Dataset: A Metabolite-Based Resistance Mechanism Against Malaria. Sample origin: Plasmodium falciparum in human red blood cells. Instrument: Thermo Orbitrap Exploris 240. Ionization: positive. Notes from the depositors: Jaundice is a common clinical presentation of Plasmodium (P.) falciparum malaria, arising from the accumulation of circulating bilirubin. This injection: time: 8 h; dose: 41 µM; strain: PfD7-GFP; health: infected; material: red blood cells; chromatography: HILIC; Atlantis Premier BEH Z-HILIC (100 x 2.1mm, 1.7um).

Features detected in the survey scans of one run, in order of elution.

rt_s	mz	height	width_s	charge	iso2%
393	115.086	6.4e4	81	-	-
395	186.112	2.1e5	10	1	-
396	240.180	8.0e4	33	-	-
398	139.123	1.9e5	69	1	-
398	75.100	1.5e5	21	-	-
399	194.117	4.0e5	40	-	-
399	177.131	1.4e5	4	-	-
399	90.091	9.2e4	69	-	-
401	83.060	1.8e5	23	-	-
401	230.113	8.0e4	13	-	-
402	130.159	2.8e5	19	-	-
402	184.985	2.5e5	17	-	-
402	241.162	7.7e4	46	-	-
402	241.161	7.3e4	33	-	-
402	375.321	6.8e4	40	1	-
404	242.151	7.9e4	86	-	-
405	123.055	1.2e5	32	-	-
405	84.080	5.5e4	4	-	-
406	278.116	1.5e5	7	1	-
406	168.069	1.5e5	36	-	-
406	189.987	1.1e5	8	-	-
406	346.197	5.7e4	7	-	-
407	114.066	1.9e5	35	-	-
407	174.013	1.1e5	7	-	-
407	212.106	8.8e4	12	-	-
407	341.011	7.3e4	7	-	-
407	241.146	6.2e4	32	-	-
409	148.097	9.5e4	13	-	-
411	118.083	6.6e4	7	-	-
412	90.055	1.5e5	18	-	-
412	160.099	1.1e5	6	-	-
412	202.053	1.1e5	9	-	-
412	84.081	9.3e4	6	-	-
412	167.012	7.2e4	83	-	-
413	185.983	3.3e5	34	1	-
413	122.099	9.2e4	10	-	-
413	276.155	7.6e4	16	-	-
414	76.094	5.2e5	10	-	-
414	116.070	1.9e5	28	-	-
414	733.254	1.2e5	10	1	-
414	588.211	1.1e5	15	1	-
414	101.059	8.4e4	6	-	-
414	160.092	6.3e4	7	-	-
414	190.979	5.6e4	65	-	-
414	162.050	5.6e4	8	-	-
414	242.991	5.4e4	8	-	-
415	79.021	2.6e5	8	-	-
415	64.016	1.6e5	19	-	-
415	203.223	1.2e5	19	-	-
415	328.138	7.3e4	16	-	-
416	198.052	3.3e5	11	1	7
416	84.081	1.0e5	6	-	-
416	100.075	7.0e4	8	-	-
416	118.089	6.9e4	9	-	-
416	614.180	5.8e4	18	-	-
417	182.078	3.2e5	9	1	-
417	75.100	1.6e5	13	-	-
417	106.086	8.0e4	20	-	-
418	244.111	3.1e5	18	1	-
418	88.075	3.1e5	52	-	-
419	194.138	4.9e5	10	1	-
419	204.134	2.7e5	11	1	-
419	218.150	2.0e5	14	1	-
419	83.060	1.7e5	7	-	-
420	70.065	2.8e5	4	-	-
420	162.112	2.5e5	8	1	-
420	184.985	2.4e5	4	-	-
420	90.055	1.7e5	20	-	-
420	203.134	1.1e5	6	-	-
420	203.131	8.0e4	6	-	-
420	241.148	6.5e4	24	-	-
421	185.128	7.4e4	7	-	-
421	100.075	7.3e4	8	-	-
421	241.162	6.2e4	37	-	-
421	186.112	5.4e4	8	-	-
422	79.021	2.5e5	25	-	-
422	221.092	1.0e5	13	-	-
422	225.121	9.8e4	7	-	-
422	241.161	6.8e4	22	-	-
423	162.112	3.0e5	5	1	-
424	175.144	3.8e5	9	1	3
424	74.078	2.3e5	5	-	-
425	184.985	2.2e5	14	-	-
425	171.149	2.2e5	151	-	-
425	585.318	6.0e4	21	1	-
425	241.146	6.8e4	22	-	-
426	175.115	2.6e5	11	1	-
426	294.154	1.2e5	20	-	-
427	146.081	7.5e4	12	-	-
427	237.087	6.6e4	9	-	-
428	120.084	2.8e5	9	-	-
428	158.092	1.8e5	7	1	-
428	200.128	1.4e5	14	1	-
428	160.034	1.4e5	9	-	-
428	731.238	1.4e5	8	1	-
428	186.943	1.1e5	10	-	-
428	283.132	7.6e4	8	-	-
429	170.970	2.1e5	8	-	-
429	117.067	1.4e5	9	-	-
429	176.008	7.3e4	11	-	-
429	278.116	6.1e4	9	-	-
430	64.016	1.9e5	14	-	-
431	601.318	1.3e5	7	1	-
431	116.075	6.6e4	6	-	-
433	146.165	4.6e5	18	-	-
433	203.223	3.1e5	18	-	-
433	185.983	2.3e5	26	-	-
435	130.159	2.7e5	13	-	-
435	114.091	8.1e4	68	-	-
435	375.321	5.7e4	17	-	-
437	194.117	3.8e5	26	-	-
437	146.117	4.0e5	6	1	-
438	184.985	2.3e5	7	-	-
438	186.981	1.0e5	92	-	-
439	113.107	2.9e5	81	-	-
439	100.112	1.2e5	60	-	-
439	240.180	8.6e4	30	-	-
439	69.045	5.9e4	89	-	-
440	194.117	3.8e5	10	-	-
440	144.102	3.0e5	4	1	-
440	193.008	9.4e4	11	-	-
440	74.097	9.3e4	6	-	-
441	83.060	1.9e5	24	-	-
441	123.055	1.5e5	85	1	-
441	184.094	1.1e5	9	-	-
441	164.116	6.7e4	9	-	-
441	117.138	6.1e4	23	-	-
442	144.102	5.4e5	5	1	-
442	88.075	2.3e5	16	-	-
442	217.104	7.8e4	19	-	-
442	284.206	7.5e4	35	-	-
443	130.159	2.8e5	13	-	-
443	184.985	2.2e5	6	-	-
444	64.016	1.8e5	13	-	-
444	219.097	1.3e5	5	-	-
445	143.154	7.9e4	35	-	-
446	115.123	2.5e5	41	1	-
446	215.139	1.9e5	6	1	-
447	182.165	9.5e4	35	1	-
448	83.060	1.7e5	8	-	-
448	184.180	1.2e5	34	-	-
449	113.107	3.2e5	11	-	-
449	122.924	2.0e5	4	-	-
449	258.899	7.6e4	4	-	-
450	203.223	5.2e5	7	1	-
450	79.021	2.2e5	7	-	-
450	103.039	1.9e5	4	-	-
450	79.989	1.8e5	3	-	-
450	188.101	1.4e5	4	-	-
450	264.844	6.9e4	4	-	-
450	224.956	6.2e4	4	-	-
450	230.151	1.3e5	5	-	-
450	368.219	1.2e5	9	1	-
450	189.052	1.0e5	8	-	-
450	532.702	7.5e4	6	-	-
450	102.091	5.6e4	6	-	-
451	277.104	3.6e5	12	1	9
451	233.078	3.2e5	10	1	7
451	202.143	1.2e5	6	-	-
451	612.715	7.4e4	6	-	-
451	140.995	5.5e4	5	-	-
452	279.110	5.5e5	6	1	7
452	165.054	1.4e5	8	1	-
452	190.143	8.4e4	8	-	-
452	156.042	7.4e4	9	-	-
452	289.141	6.3e4	9	-	-
453	188.101	4.8e5	9	-	-
453	321.130	1.2e5	15	-	-
453	365.156	5.9e4	12	-	-
453	459.307	5.5e4	25	1	-
454	264.013	1.3e5	14	-	-
454	509.876	7.7e4	12	-	-
454	259.991	6.5e4	14	-	-
454	60.304	5.9e4	4	-	-
455	257.992	4.4e5	13	-	-
455	111.091	3.9e5	12	-	-
455	425.915	1.2e5	13	-	-
455	341.954	7.8e4	13	-	-
456	530.281	2.6e5	7	1	-
457	222.940	2.6e5	6	-	-
457	260.896	1.7e5	5	-	-
457	568.237	1.2e5	6	1	-
457	60.044	9.9e4	73	-	-
457	344.857	9.4e4	6	-	-
457	428.818	7.2e4	4	-	-
457	606.192	5.5e4	6	-	-
458	122.920	8.2e4	6	-	-
459	338.040	8.0e4	4	-	-
460	300.084	1.6e5	5	-	-
461	192.123	4.4e5	6	1	-
461	104.070	2.1e5	3	-	-
461	230.078	1.9e5	5	-	-
461	176.127	9.9e4	7	-	-
462	206.879	1.1e5	11	-	-
462	282.815	7.3e4	30	-	-
462	258.996	6.2e4	12	-	-
462	714.649	3.5e5	11	1	18
462	210.882	2.6e5	11	-	-
462	798.610	2.0e5	12	-	-
462	112.895	1.6e5	39	-	-
